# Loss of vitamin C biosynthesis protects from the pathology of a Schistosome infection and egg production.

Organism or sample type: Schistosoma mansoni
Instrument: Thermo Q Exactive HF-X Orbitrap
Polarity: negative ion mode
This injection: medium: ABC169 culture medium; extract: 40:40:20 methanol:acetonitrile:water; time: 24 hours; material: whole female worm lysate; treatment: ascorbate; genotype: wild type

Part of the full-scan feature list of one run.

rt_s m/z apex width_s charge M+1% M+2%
375 283.264 7.8e6 8 1 18 2
375 114.033 3.9e6 6 1 5 -
378 114.056 2.8e8 6 1 5 -
378 89.024 2.9e7 5 - - -
378 116.072 2.2e7 6 - - -
379 237.092 4.9e7 9 - - -
379 233.017 1.2e7 6 - - -
379 128.035 1.1e7 10 - - -
379 165.019 8.4e6 6 - - -
379 226.997 6.9e6 6 - - -
379 141.017 6.4e6 5 - - -
379 155.002 4.5e6 14 - - -
379 235.014 3.6e6 6 - - -
379 295.050 3.2e6 15 - - -
380 114.056 1.4e8 5 1 11 1
380 119.035 1.1e7 8 1 4 -
380 215.033 4.2e6 6 - - -
381 114.056 1.5e8 6 - - -
381 89.024 2.4e7 3 - - -
381 128.035 6.8e6 3 - - -
382 114.056 7.6e7 5 - - -
384 89.025 1.5e7 6 - - -
387 165.019 4.4e6 5 - - -
388 114.056 7.4e7 6 - - -
388 255.233 1.3e7 6 - - -
388 238.095 4.6e6 8 - - -
389 128.035 9.5e6 7 - - -
389 226.997 3.8e6 8 - - -
389 136.040 3.6e6 9 - - -
390 89.024 2.2e7 8 - - -
390 170.833 1.5e7 5 1 5 55
390 215.033 1.1e7 8 - - -
390 156.991 4.5e6 8 - - -
391 114.056 5.2e7 3 - - -
391 217.003 3.7e6 6 - - -
395 128.035 4.0e6 18 - - -
396 114.056 4.9e7 5 - - -
396 170.833 1.4e7 29 - - -
396 119.035 1.3e7 6 - - -
396 255.233 1.2e7 6 - - -
